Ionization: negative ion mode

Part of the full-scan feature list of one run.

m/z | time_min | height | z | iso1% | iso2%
535.718 | 17.82 | 1.6e2 | - | - | -
579.715 | 17.82 | 1.3e2 | - | - | -
523.722 | 17.82 | 1.3e2 | - | - | -
846.537 | 17.82 | 1.2e2 | - | - | -
991.450 | 17.82 | 1.1e2 | - | - | -
158.935 | 17.82 | 1.1e2 | - | - | -
534.727 | 17.82 | 1.1e2 | - | - | -
575.711 | 17.82 | 9.2e1 | - | - | -
897.495 | 17.82 | 8.9e1 | - | - | -
533.718 | 17.83 | 1.8e2 | - | - | -
387.795 | 17.83 | 1.6e2 | - | - | -
504.724 | 17.83 | 1.5e2 | - | - | -
773.589 | 17.83 | 1.5e2 | - | - | -
812.560 | 17.83 | 1.5e2 | - | - | -
685.634 | 17.83 | 1.3e2 | - | - | -
880.506 | 17.83 | 1.2e2 | - | - | -
835.541 | 17.83 | 1.0e2 | - | - | -
508.718 | 17.83 | 1.0e2 | - | - | -
525.715 | 17.83 | 9.4e1 | - | - | -
855.503 | 17.83 | 8.7e1 | - | - | -
376.802 | 17.83 | 7.6e1 | - | - | -
146.939 | 17.83 | 3.7e2 | - | - | -
611.706 | 17.83 | 2.9e2 | - | - | -
654.661 | 17.83 | 2.6e2 | - | - | -
420.788 | 17.83 | 2.2e2 | - | - | -
180.902 | 17.83 | 1.6e2 | - | - | -
699.637 | 17.83 | 1.6e2 | - | - | -
566.715 | 17.83 | 1.6e2 | - | - | -
537.719 | 17.83 | 1.6e2 | - | - | -
800.572 | 17.83 | 1.3e2 | - | - | -
347.800 | 17.83 | 1.1e2 | - | - | -
230.871 | 17.83 | 9.6e1 | - | - | -
814.524 | 17.83 | 8.2e1 | - | - | -
102.949 | 17.84 | 3.6e2 | - | - | -
263.869 | 17.84 | 2.1e2 | - | - | -
307.859 | 17.84 | 2.0e2 | - | - | -
391.787 | 17.84 | 1.2e2 | - | - | -
424.783 | 17.84 | 8.8e1 | - | - | -
173.873 | 17.85 | 1.8e2 | - | - | -
217.864 | 17.85 | 1.5e2 | - | - | -
570.708 | 17.85 | 1.5e2 | - | - | -
162.840 | 17.89 | 4.8e2 | - | - | -
125.875 | 17.89 | 2.2e2 | - | - | -
127.873 | 17.89 | 1.5e2 | - | - | -
126.884 | 17.89 | 1.1e2 | - | - | -
143.868 | 17.89 | 9.3e1 | - | - | -
128.882 | 17.89 | 8.4e1 | - | - | -
141.870 | 17.89 | 1.3e2 | - | - | -
297.830 | 17.89 | 7.7e1 | - | - | -
122.898 | 17.90 | 1.0e2 | - | - | -
103.922 | 17.90 | 9.0e1 | - | - | -
116.929 | 17.91 | 9.2e1 | - | - | -
420.790 | 17.93 | 8.6e1 | - | - | -
173.873 | 17.94 | 1.5e2 | - | - | -
352.856 | 17.94 | 1.0e2 | - | - | -
453.782 | 17.94 | 1.1e2 | - | - | -
611.701 | 17.94 | 7.3e1 | - | - | -
307.857 | 17.95 | 1.9e2 | - | - | -
570.708 | 17.95 | 1.5e2 | - | - | -
541.714 | 17.95 | 1.1e2 | - | - | -
218.868 | 17.95 | 1.0e2 | - | - | -
469.778 | 17.95 | 9.8e1 | - | - | -
174.879 | 17.95 | 9.7e1 | - | - | -
336.857 | 17.95 | 9.5e1 | - | - | -
615.700 | 17.95 | 9.0e1 | - | - | -
102.950 | 17.96 | 2.6e2 | - | - | -
364.801 | 17.96 | 8.3e1 | - | - | -
190.930 | 17.99 | 2.6e2 | - | - | -
146.940 | 17.99 | 2.0e2 | - | - | -
336.861 | 17.99 | 1.0e2 | - | - | -
716.635 | 18.00 | 8.9e1 | - | - | -
453.786 | 18.00 | 1.2e2 | - | - | -
469.784 | 18.01 | 9.0e1 | - | - | -
334.793 | 18.01 | 8.5e1 | - | - | -
671.649 | 18.01 | 7.4e1 | - | - | -
364.796 | 18.01 | 7.1e1 | - | - | -
334.789 | 18.05 | 7.7e1 | - | - | -
190.933 | 18.22 | 9.1e1 | - | - | -
